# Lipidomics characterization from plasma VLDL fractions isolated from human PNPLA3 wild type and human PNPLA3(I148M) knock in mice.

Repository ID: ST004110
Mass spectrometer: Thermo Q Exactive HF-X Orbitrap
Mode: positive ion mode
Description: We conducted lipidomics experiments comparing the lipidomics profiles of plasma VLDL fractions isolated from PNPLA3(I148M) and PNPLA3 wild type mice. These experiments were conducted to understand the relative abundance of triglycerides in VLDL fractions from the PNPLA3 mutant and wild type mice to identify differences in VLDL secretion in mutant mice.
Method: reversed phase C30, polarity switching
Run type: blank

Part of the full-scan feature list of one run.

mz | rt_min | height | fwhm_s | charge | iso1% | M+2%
257.1722 | 13.65 | 1.5e5 | 28 | - | - | -
242.0346 | 13.65 | 1.5e5 | 9 | - | - | -
204.1594 | 13.65 | 1.4e5 | 11 | - | - | -
311.2558 | 13.66 | 2.0e5 | 51 | - | - | -
333.1881 | 13.66 | 1.7e5 | 144 | - | - | -
227.1004 | 13.66 | 1.5e5 | 11 | - | - | -
297.1668 | 13.67 | 1.5e5 | 22 | - | - | -
255.1450 | 13.67 | 1.4e5 | 8 | - | - | -
981.8594 | 13.69 | 1.4e5 | 9 | - | - | -
294.9387 | 13.69 | 1.3e5 | 12 | - | - | -
280.0966 | 13.70 | 1.6e5 | 31 | - | - | -
249.1461 | 13.70 | 1.5e5 | 8 | - | - | -
859.7613 | 13.70 | 1.4e5 | 4 | - | - | -
453.3978 | 13.72 | 2.0e5 | 45 | - | - | -
327.1774 | 13.72 | 1.8e5 | 35 | - | - | -
241.2021 | 13.72 | 1.5e5 | 15 | - | - | -
551.5420 | 13.72 | 1.4e5 | 24 | - | - | -
536.6131 | 13.73 | 4.0e5 | 7 | 1 | 41 | -
339.1774 | 13.73 | 1.8e5 | 27 | - | - | -
309.2033 | 13.73 | 1.3e5 | 11 | - | - | -
216.1455 | 13.76 | 1.4e5 | 9 | - | - | -
257.1605 | 13.78 | 1.7e5 | 22 | - | - | -
476.3063 | 13.78 | 1.7e5 | 10 | - | - | -
393.3377 | 13.78 | 1.6e5 | 17 | - | - | -
313.1166 | 13.78 | 1.5e5 | 10 | - | - | -
210.1602 | 13.78 | 1.4e5 | 7 | - | - | -
231.1350 | 13.78 | 1.4e5 | 12 | - | - | -
423.3451 | 13.79 | 2.2e5 | 139 | - | - | -
301.1619 | 13.79 | 1.9e5 | 52 | - | - | -
224.8166 | 13.79 | 1.7e5 | 33 | - | - | -
315.1224 | 13.79 | 1.5e5 | 25 | - | - | -
385.2922 | 13.79 | 1.5e5 | 26 | - | - | -
719.6494 | 13.81 | 1.9e5 | 11 | - | - | -
270.2426 | 13.81 | 1.8e5 | 27 | - | - | -
629.5032 | 13.81 | 1.7e5 | 33 | - | - | -
279.1814 | 13.81 | 1.5e5 | 5 | - | - | -
596.5265 | 13.81 | 1.4e5 | 8 | - | - | -
704.5216 | 13.82 | 2.7e5 | 12 | - | - | -
421.3519 | 13.82 | 2.3e5 | 20 | - | - | -
758.7135 | 13.82 | 2.2e5 | 14 | - | - | -
340.3321 | 13.82 | 1.8e5 | 7 | - | - | -
727.4660 | 13.82 | 1.8e5 | 34 | - | - | -
384.3470 | 13.82 | 1.7e5 | 16 | - | - | -
251.1252 | 13.82 | 1.5e5 | 11 | - | - | -
814.7146 | 13.82 | 1.5e5 | 27 | - | - | -
259.1400 | 13.84 | 2.1e5 | 274 | - | - | -
551.2405 | 13.84 | 1.8e5 | 62 | - | - | -
582.5642 | 13.84 | 1.7e5 | 9 | - | - | -
246.2426 | 13.84 | 1.6e5 | 63 | - | - | -
405.1254 | 13.84 | 1.6e5 | 17 | - | - | -
293.1965 | 13.84 | 1.5e5 | 18 | - | - | -
283.2126 | 13.84 | 1.5e5 | 6 | - | - | -
224.1498 | 13.84 | 1.4e5 | 6 | - | - | -
802.7233 | 13.85 | 2.0e5 | 12 | - | - | -
740.5780 | 13.85 | 1.8e5 | 18 | - | - | -
309.1304 | 13.85 | 1.6e5 | 53 | - | - | -
343.2241 | 13.85 | 1.5e5 | 6 | - | - | -
267.1568 | 13.85 | 1.5e5 | 17 | - | - | -
266.1964 | 13.85 | 1.4e5 | 8 | - | - | -
695.6446 | 13.86 | 4.9e5 | 12 | 1 | 52 | -
345.1881 | 13.86 | 2.1e5 | 39 | - | - | -
725.6879 | 13.86 | 1.5e5 | 8 | - | - | -
801.7202 | 13.89 | 3.5e5 | 14 | - | - | -
279.1063 | 13.89 | 1.9e5 | 90 | - | - | -
207.0854 | 13.89 | 1.7e5 | 50 | - | - | -
260.1352 | 13.89 | 1.5e5 | 27 | - | - | -
634.6332 | 13.89 | 1.5e5 | 12 | - | - | -
798.7208 | 13.91 | 1.6e5 | 11 | - | - | -
694.6904 | 13.92 | 3.8e5 | 16 | - | - | -
227.1866 | 13.92 | 2.1e5 | 84 | - | - | -
776.5740 | 13.92 | 1.9e5 | 19 | - | - | -
241.1294 | 13.92 | 1.7e5 | 26 | - | - | -
356.2852 | 13.92 | 1.6e5 | 33 | - | - | -
221.1758 | 13.92 | 1.6e5 | 5 | - | - | -
208.1332 | 13.92 | 1.5e5 | 18 | - | - | -
205.0748 | 13.92 | 1.5e5 | 11 | - | - | -
814.7152 | 13.92 | 1.5e5 | 6 | - | - | -
432.2806 | 13.92 | 1.5e5 | 20 | - | - | -
454.2929 | 13.92 | 1.5e5 | 11 | - | - | -
757.6935 | 13.94 | 2.2e5 | 14 | - | - | -
244.1404 | 13.94 | 1.7e5 | 84 | - | - | -
1003.8420 | 13.94 | 1.6e5 | 6 | - | - | -
256.1905 | 13.94 | 1.4e5 | 15 | - | - | -
519.5242 | 13.94 | 1.4e5 | 4 | - | - | -
287.1465 | 13.95 | 2.2e5 | 53 | - | - | -
981.8596 | 13.95 | 1.8e5 | 8 | - | - | -
420.3317 | 13.95 | 1.7e5 | 25 | - | - | -
248.1352 | 13.95 | 1.6e5 | 24 | - | - | -
832.2407 | 13.95 | 1.5e5 | 18 | - | - | -
216.1594 | 13.95 | 1.3e5 | 10 | - | - | -
676.6612 | 13.97 | 1.5e5 | 22 | - | - | -
495.4784 | 13.97 | 1.5e5 | 13 | - | - | -
309.2032 | 13.97 | 1.5e5 | 13 | - | - | -
254.1608 | 13.98 | 1.6e5 | 45 | - | - | -
740.7003 | 13.98 | 1.5e5 | 33 | - | - | -
343.1535 | 13.98 | 1.4e5 | 9 | - | - | -
633.5755 | 14.00 | 1.8e5 | 10 | - | - | -
393.3371 | 14.00 | 1.4e5 | 3 | - | - | -
378.3576 | 14.00 | 1.4e5 | 6 | - | - | -
226.0120 | 14.01 | 2.0e5 | 23 | - | - | -
587.5877 | 14.01 | 1.4e5 | 11 | - | - | -
551.5422 | 14.04 | 1.6e5 | 15 | - | - | -
214.1801 | 14.04 | 1.4e5 | 24 | - | - | -
339.3732 | 14.05 | 1.9e5 | 7 | - | - | -
289.1619 | 14.05 | 1.5e5 | 13 | - | - | -
429.3186 | 14.05 | 1.5e5 | 5 | - | - | -
277.1406 | 14.07 | 2.2e5 | 112 | - | - | -
455.3772 | 14.07 | 2.2e5 | 106 | - | - | -
290.2336 | 14.07 | 2.0e5 | 61 | - | - | -
738.5880 | 14.07 | 2.0e5 | 12 | - | - | -
319.1725 | 14.07 | 1.8e5 | 123 | - | - | -
265.2021 | 14.07 | 1.7e5 | 26 | - | - | -
279.1813 | 14.07 | 1.7e5 | 24 | - | - | -
315.1224 | 14.07 | 1.6e5 | 18 | - | - | -
307.2489 | 14.07 | 1.6e5 | 10 | - | - | -
307.0314 | 14.07 | 1.6e5 | 32 | - | - | -
266.1964 | 14.07 | 1.5e5 | 5 | - | - | -
267.2178 | 14.08 | 2.3e5 | 202 | - | - | -
621.5983 | 14.08 | 2.0e5 | 11 | - | - | -
266.1727 | 14.08 | 1.9e5 | 25 | - | - | -
255.0749 | 14.08 | 1.5e5 | 10 | - | - | -
327.1775 | 14.08 | 1.5e5 | 26 | - | - | -
582.5643 | 14.08 | 1.3e5 | 8 | - | - | -
204.1172 | 14.10 | 1.8e5 | 11 | - | - | -
241.2022 | 14.10 | 1.7e5 | 14 | - | - | -
280.1758 | 14.10 | 1.6e5 | 20 | - | - | -
710.6155 | 14.10 | 1.6e5 | 11 | - | - | -
293.1727 | 14.10 | 1.5e5 | 23 | - | - | -
660.6089 | 14.10 | 1.5e5 | 16 | - | - | -
661.6075 | 14.10 | 1.4e5 | 5 | - | - | -
263.1249 | 14.11 | 2.9e5 | 441 | - | - | -
518.5139 | 14.11 | 2.4e5 | 29 | - | - | -
414.2695 | 14.11 | 2.3e5 | 47 | - | - | -
519.5238 | 14.11 | 2.0e5 | 20 | - | - | -
311.1825 | 14.11 | 1.7e5 | 50 | - | - | -
226.1297 | 14.11 | 1.6e5 | 44 | - | - | -
409.1981 | 14.11 | 1.6e5 | 15 | - | - | -
261.1960 | 14.11 | 1.5e5 | 8 | - | - | -
231.1349 | 14.11 | 1.5e5 | 11 | - | - | -
255.1062 | 14.13 | 3.8e5 | 86 | - | - | -
691.5988 | 14.13 | 2.4e5 | 11 | - | - | -
269.1606 | 14.13 | 2.0e5 | 39 | - | - | -
270.2426 | 14.13 | 1.8e5 | 56 | - | - | -
365.1923 | 14.13 | 1.7e5 | 5 | - | - | -
223.0699 | 14.13 | 1.5e5 | 12 | - | - | -
859.7609 | 14.13 | 1.5e5 | 11 | - | - | -
437.1932 | 14.13 | 1.4e5 | 14 | - | - | -
740.5784 | 14.14 | 1.8e5 | 26 | - | - | -
226.0990 | 14.16 | 1.8e5 | 16 | - | - | -
623.5549 | 14.16 | 1.7e5 | 9 | - | - | -
322.1860 | 14.16 | 1.7e5 | 15 | - | - | -
297.1669 | 14.16 | 1.6e5 | 18 | - | - | -
478.4813 | 14.17 | 2.6e5 | 184 | - | - | -
224.8167 | 14.17 | 1.6e5 | 11 | - | - | -
327.2014 | 14.17 | 1.6e5 | 7 | - | - | -
205.0748 | 14.17 | 1.5e5 | 8 | - | - | -
333.1881 | 14.19 | 1.9e5 | 29 | - | - | -
345.0471 | 14.19 | 1.7e5 | 12 | - | - | -
526.5016 | 14.19 | 1.6e5 | 49 | - | - | -
325.1982 | 14.20 | 1.8e5 | 197 | - | - | -
747.5660 | 14.20 | 1.7e5 | 21 | - | - | -
629.5030 | 14.20 | 1.6e5 | 11 | - | - | -
452.3579 | 14.20 | 1.6e5 | 10 | - | - | -
291.2535 | 14.20 | 1.5e5 | 44 | - | - | -
265.2383 | 14.20 | 1.4e5 | 13 | - | - | -
275.1232 | 14.22 | 3.0e5 | 18 | - | - | -
576.5561 | 14.22 | 2.2e5 | 23 | - | - | -
240.1451 | 14.22 | 2.1e5 | 355 | - | - | -
204.1594 | 14.22 | 1.8e5 | 36 | - | - | -
339.3733 | 14.22 | 1.3e5 | 5 | - | - | -
210.1794 | 14.22 | 1.3e5 | 11 | - | - | -
313.1982 | 14.23 | 1.8e5 | 18 | - | - | -
241.1294 | 14.23 | 1.7e5 | 25 | - | - | -
466.4442 | 14.23 | 1.4e5 | 6 | - | - | -
596.5259 | 14.24 | 1.7e5 | 11 | - | - | -
343.2241 | 14.24 | 1.4e5 | 5 | - | - | -
550.6286 | 14.26 | 3.2e5 | 8 | - | - | -
356.9091 | 14.26 | 1.7e5 | 14 | - | - | -
230.1751 | 14.26 | 1.4e5 | 9 | - | - | -
220.9345 | 14.26 | 1.4e5 | 7 | - | - | -
551.6324 | 14.27 | 1.9e5 | 4 | - | - | -
202.1380 | 14.27 | 1.9e5 | 34 | - | - | -
229.1658 | 14.27 | 1.8e5 | 196 | - | - | -
239.0801 | 14.27 | 1.5e5 | 21 | - | - | -
623.5548 | 14.27 | 1.5e5 | 4 | - | - | -
255.1449 | 14.27 | 1.4e5 | 10 | - | - | -
331.2088 | 14.27 | 1.4e5 | 23 | - | - | -
353.1545 | 14.29 | 2.5e5 | 141 | - | - | -
537.5260 | 14.29 | 2.5e5 | 92 | - | - | -
223.1185 | 14.29 | 2.2e5 | 449 | - | - | -
290.2335 | 14.29 | 1.8e5 | 23 | - | - | -
726.6109 | 14.29 | 1.7e5 | 34 | - | - | -
360.3235 | 14.29 | 1.6e5 | 13 | - | - | -
302.3051 | 14.29 | 1.6e5 | 14 | - | - | -
751.6322 | 14.29 | 1.5e5 | 9 | - | - | -
287.1464 | 14.30 | 2.1e5 | 55 | - | - | -
385.2924 | 14.30 | 2.0e5 | 18 | - | - | -
454.2930 | 14.30 | 1.8e5 | 12 | - | - | -
532.4397 | 14.30 | 1.6e5 | 11 | - | - | -
724.5162 | 14.30 | 1.5e5 | 13 | - | - | -
248.1867 | 14.30 | 1.4e5 | 10 | - | - | -
331.1123 | 14.32 | 3.1e5 | 93 | - | - | -
761.6712 | 14.32 | 2.6e5 | 34 | - | - | -
210.1601 | 14.32 | 2.2e5 | 32 | - | - | -
242.0346 | 14.32 | 2.0e5 | 11 | - | - | -
590.6066 | 14.32 | 1.9e5 | 32 | - | - | -
256.1540 | 14.32 | 1.6e5 | 55 | - | - | -
343.1536 | 14.32 | 1.6e5 | 11 | - | - | -
605.5771 | 14.33 | 1.9e5 | 18 | - | - | -
207.0853 | 14.33 | 1.7e5 | 29 | - | - | -
519.4889 | 14.33 | 1.7e5 | 3 | - | - | -
432.2803 | 14.33 | 1.7e5 | 11 | - | - | -
496.3845 | 14.33 | 1.6e5 | 13 | - | - | -
673.5295 | 14.33 | 1.3e5 | 7 | - | - | -
211.1804 | 14.35 | 2.0e5 | 200 | - | - | -
313.1166 | 14.35 | 1.6e5 | 11 | - | - | -
248.1352 | 14.35 | 1.5e5 | 11 | - | - | -
497.4242 | 14.36 | 1.8e5 | 25 | - | - | -
205.0747 | 14.36 | 1.4e5 | 7 | - | - | -
424.4510 | 14.38 | 2.2e5 | 22 | - | - | -
384.3471 | 14.38 | 1.7e5 | 22 | - | - | -
409.1984 | 14.38 | 1.6e5 | 5 | - | - | -
369.2975 | 14.39 | 2.3e5 | 121 | - | - | -
551.5419 | 14.39 | 1.8e5 | 20 | - | - | -
239.0800 | 14.39 | 1.6e5 | 6 | - | - | -
601.4718 | 14.39 | 1.6e5 | 18 | - | - | -
518.5136 | 14.39 | 1.5e5 | 9 | - | - | -
759.6729 | 14.41 | 2.6e5 | 61 | - | - | -
634.6332 | 14.41 | 1.8e5 | 32 | - | - | -
621.5987 | 14.41 | 1.8e5 | 21 | - | - | -
266.1726 | 14.42 | 2.0e5 | 11 | - | - | -
237.1338 | 14.42 | 1.8e5 | 8 | - | - | -
504.4972 | 14.42 | 1.7e5 | 9 | - | - | -
390.2976 | 14.42 | 1.5e5 | 9 | - | - | -
258.1561 | 14.42 | 1.4e5 | 14 | - | - | -
559.5189 | 14.43 | 5.0e5 | 10 | - | - | -
249.1706 | 14.43 | 2.1e5 | 60 | - | - | -
541.4506 | 14.43 | 2.0e5 | 60 | - | - | -
315.1222 | 14.43 | 1.5e5 | 9 | - | - | -
542.4266 | 14.45 | 1.8e5 | 25 | - | - | -
706.5932 | 14.45 | 1.4e5 | 5 | - | - | -
679.6347 | 14.46 | 2.3e5 | 118 | - | - | -
313.1617 | 14.46 | 2.3e5 | 53 | - | - | -
645.4982 | 14.46 | 2.2e5 | 45 | - | - | -
567.4916 | 14.46 | 1.9e5 | 17 | - | - | -
421.3519 | 14.46 | 1.9e5 | 21 | - | - | -
226.0119 | 14.46 | 1.8e5 | 14 | - | - | -
214.1800 | 14.46 | 1.5e5 | 8 | - | - | -
452.3583 | 14.46 | 1.4e5 | 10 | - | - | -
661.6610 | 14.48 | 2.6e5 | 85 | - | - | -
689.5242 | 14.48 | 2.5e5 | 10 | - | - | -
265.1656 | 14.48 | 2.0e5 | 71 | - | - | -
669.6209 | 14.48 | 1.9e5 | 31 | - | - | -
545.5408 | 14.48 | 1.9e5 | 47 | - | - | -
725.6880 | 14.48 | 1.8e5 | 27 | - | - | -
535.4807 | 14.48 | 1.8e5 | 10 | - | - | -
408.3316 | 14.48 | 1.7e5 | 5 | - | - | -
322.1858 | 14.49 | 2.2e5 | 8 | - | - | -
309.2032 | 14.49 | 1.7e5 | 19 | - | - | -
280.0964 | 14.51 | 3.1e5 | 17 | - | - | -
664.6431 | 14.51 | 2.4e5 | 11 | - | - | -
294.2276 | 14.51 | 2.3e5 | 44 | - | - | -
203.1389 | 14.51 | 2.1e5 | 14 | - | - | -
1112.9660 | 14.51 | 2.1e5 | 6 | - | - | -
703.6879 | 14.51 | 2.0e5 | 5 | - | - | -
534.4679 | 14.51 | 1.9e5 | 6 | - | - | -
983.7558 | 14.52 | 4.7e5 | 7 | - | - | -
1097.9751 | 14.52 | 4.1e5 | 10 | 1 | 63 | -
246.2139 | 14.52 | 3.7e5 | 10 | - | - | -
224.8160 | 14.52 | 3.4e5 | 16 | - | - | -
246.2218 | 14.52 | 3.3e5 | 8 | - | - | -
251.4585 | 14.52 | 2.8e5 | 10 | - | - | -
350.2982 | 14.52 | 2.4e5 | 55 | - | - | -
561.5176 | 14.52 | 2.3e5 | 88 | - | - | -
251.4663 | 14.52 | 2.2e5 | 7 | - | - | -
678.5069 | 14.52 | 2.1e5 | 8 | - | - | -
245.9630 | 14.54 | 5.7e5 | 9 | 2 | 34 | -
998.8862 | 14.54 | 4.4e5 | 10 | - | - | -
1056.9625 | 14.54 | 3.3e5 | 6 | 1 | 68 | -
251.7096 | 14.54 | 2.1e5 | 9 | - | - | -
256.1540 | 14.54 | 1.7e5 | 26 | - | - | -
965.8637 | 14.55 | 5.4e5 | 7 | 1 | 82 | -
245.9711 | 14.55 | 4.5e5 | 8 | 2 | 44 | -
1113.9690 | 14.55 | 3.0e5 | 7 | - | - | -
231.1591 | 14.55 | 2.3e5 | 54 | - | - | -
205.0746 | 14.55 | 2.1e5 | 15 | - | - | -
689.6921 | 14.55 | 2.1e5 | 26 | - | - | -
280.1757 | 14.55 | 2.1e5 | 44 | - | - | -
437.3608 | 14.55 | 2.1e5 | 99 | - | - | -
497.4244 | 14.55 | 2.1e5 | 33 | - | - | -
214.0497 | 14.55 | 2.0e5 | 14 | - | - | -
724.5153 | 14.55 | 1.9e5 | 11 | - | - | -
210.1794 | 14.55 | 1.7e5 | 11 | - | - | -
213.1709 | 14.55 | 1.6e5 | 27 | - | - | -
520.3331 | 14.55 | 1.5e5 | 8 | - | - | -
1007.9420 | 14.57 | 5.3e5 | 6 | - | - | -
1051.9710 | 14.57 | 4.6e5 | 7 | 1 | 48 | -
1096.9703 | 14.57 | 3.9e5 | 9 | - | - | -
961.8907 | 14.57 | 3.8e5 | 7 | - | - | -
1053.9268 | 14.57 | 3.1e5 | 7 | 1 | 93 | -
232.1544 | 14.57 | 2.1e5 | 193 | - | - | -
305.0289 | 14.57 | 1.9e5 | 81 | - | - | -
747.6798 | 14.57 | 1.7e5 | 5 | - | - | -
339.1777 | 14.57 | 1.5e5 | 11 | - | - | -
216.1593 | 14.57 | 1.4e5 | 7 | - | - | -
962.8948 | 14.58 | 4.7e5 | 6 | - | - | -
541.4506 | 14.58 | 2.9e5 | 34 | - | - | -
578.5153 | 14.58 | 2.5e5 | 96 | - | - | -
1021.9612 | 14.58 | 2.4e5 | 7 | - | - | -
999.8887 | 14.58 | 2.2e5 | 9 | - | - | -
480.4597 | 14.58 | 2.2e5 | 124 | - | - | -
268.1396 | 14.58 | 2.1e5 | 8 | - | - | -
623.5551 | 14.58 | 1.9e5 | 13 | - | - | -
254.1607 | 14.58 | 1.8e5 | 10 | - | - | -
260.1352 | 14.58 | 1.7e5 | 26 | - | - | -
1022.9588 | 14.59 | 4.4e5 | 8 | 1 | 62 | -
1048.9723 | 14.59 | 3.5e5 | 7 | - | - | -
595.5235 | 14.59 | 3.3e5 | 56 | - | - | -
731.6863 | 14.59 | 2.4e5 | 28 | - | - | -
760.5788 | 14.59 | 2.1e5 | 92 | - | - | -
327.1775 | 14.59 | 1.9e5 | 15 | - | - | -
343.1537 | 14.59 | 1.9e5 | 29 | - | - | -
248.1240 | 14.59 | 1.8e5 | 11 | - | - | -
248.1350 | 14.59 | 1.8e5 | 8 | - | - | -
565.5588 | 14.59 | 1.8e5 | 9 | - | - | -
681.5943 | 14.59 | 1.8e5 | 4 | - | - | -
210.1601 | 14.59 | 1.7e5 | 34 | - | - | -
311.2556 | 14.59 | 1.6e5 | 9 | - | - | -
289.1619 | 14.61 | 2.3e5 | 15 | - | - | -
241.1293 | 14.61 | 2.1e5 | 40 | - | - | -
202.1380 | 14.61 | 1.6e5 | 8 | - | - | -
601.4711 | 14.61 | 1.5e5 | 6 | - | - | -
237.1338 | 14.62 | 1.9e5 | 65 | - | - | -
211.1804 | 14.62 | 1.7e5 | 5 | - | - | -
776.5749 | 14.64 | 1.7e5 | 18 | - | - | -
547.5567 | 14.64 | 1.5e5 | 6 | - | - | -
267.1567 | 14.65 | 1.7e5 | 18 | - | - | -
294.2276 | 14.67 | 1.4e5 | 4 | - | - | -
319.1726 | 14.68 | 2.2e5 | 55 | - | - | -
227.1866 | 14.68 | 1.8e5 | 7 | - | - | -
323.1822 | 14.68 | 1.6e5 | 11 | - | - | -
261.0657 | 14.70 | 4.4e5 | 10 | - | - | -
526.5016 | 14.70 | 1.7e5 | 13 | - | - | -
409.3118 | 14.71 | 2.3e5 | 12 | - | - | -
565.4799 | 14.71 | 2.0e5 | 13 | - | - | -
219.1449 | 14.71 | 1.8e5 | 17 | - | - | -
563.5089 | 14.71 | 1.7e5 | 7 | - | - | -
678.5075 | 14.71 | 1.6e5 | 13 | - | - | -
331.2087 | 14.71 | 1.5e5 | 13 | - | - | -
235.1301 | 14.73 | 2.9e5 | 220 | - | - | -
385.2923 | 14.73 | 2.1e5 | 38 | - | - | -
747.6800 | 14.73 | 2.1e5 | 9 | - | - | -
266.1727 | 14.73 | 2.0e5 | 18 | - | - | -
747.5660 | 14.73 | 2.0e5 | 5 | - | - | -
629.5031 | 14.73 | 2.0e5 | 39 | - | - | -
761.6765 | 14.73 | 2.0e5 | 7 | - | - | -
214.0498 | 14.73 | 1.9e5 | 18 | - | - | -
204.1173 | 14.73 | 1.8e5 | 14 | - | - | -
313.1982 | 14.73 | 1.4e5 | 8 | - | - | -
339.3731 | 14.73 | 1.4e5 | 7 | - | - | -
560.5243 | 14.74 | 3.2e5 | 28 | - | - | -
621.5987 | 14.74 | 2.3e5 | 16 | - | - | -
748.5211 | 14.74 | 2.1e5 | 62 | - | - | -
425.3662 | 14.74 | 2.1e5 | 117 | - | - | -
265.2384 | 14.74 | 1.9e5 | 13 | - | - | -
338.2173 | 14.74 | 1.8e5 | 16 | - | - | -
751.6327 | 14.74 | 1.7e5 | 11 | - | - | -
283.2629 | 14.74 | 1.6e5 | 13 | - | - | -
204.1594 | 14.74 | 1.6e5 | 7 | - | - | -
313.1165 | 14.74 | 1.6e5 | 9 | - | - | -
268.1020 | 14.74 | 1.5e5 | 8 | - | - | -
430.3643 | 14.74 | 1.3e5 | 10 | - | - | -
625.5767 | 14.76 | 2.6e5 | 12 | - | - | -
279.1812 | 14.76 | 1.8e5 | 27 | - | - | -
496.3849 | 14.76 | 1.6e5 | 7 | - | - | -
331.0314 | 14.76 | 1.5e5 | 16 | - | - | -
226.1297 | 14.76 | 1.4e5 | 12 | - | - | -
706.5937 | 14.76 | 1.3e5 | 9 | - | - | -
724.5169 | 14.77 | 1.9e5 | 15 | - | - | -
567.4920 | 14.77 | 1.8e5 | 33 | - | - | -
210.1794 | 14.77 | 1.7e5 | 18 | - | - | -
221.1759 | 14.77 | 1.5e5 | 22 | - | - | -
309.2033 | 14.77 | 1.5e5 | 4 | - | - | -
257.1722 | 14.77 | 1.5e5 | 11 | - | - | -
521.4857 | 14.79 | 3.8e5 | 274 | - | - | -
274.2012 | 14.79 | 2.1e5 | 58 | - | - | -
311.1825 | 14.79 | 1.8e5 | 21 | - | - | -
669.6207 | 14.79 | 1.7e5 | 9 | - | - | -
832.2408 | 14.79 | 1.6e5 | 6 | - | - | -
589.5487 | 14.79 | 1.6e5 | 14 | - | - | -
252.1444 | 14.79 | 1.6e5 | 12 | - | - | -
226.0991 | 14.79 | 1.4e5 | 4 | - | - | -
239.0801 | 14.79 | 1.4e5 | 14 | - | - | -
307.2486 | 14.79 | 1.3e5 | 5 | - | - | -
452.3580 | 14.82 | 1.7e5 | 14 | - | - | -
240.1450 | 14.82 | 1.7e5 | 12 | - | - | -
384.3472 | 14.82 | 1.5e5 | 24 | - | - | -
662.6638 | 14.86 | 1.5e5 | 14 | - | - | -
295.1877 | 14.88 | 1.9e5 | 36 | - | - | -
309.2277 | 14.88 | 1.8e5 | 20 | - | - | -
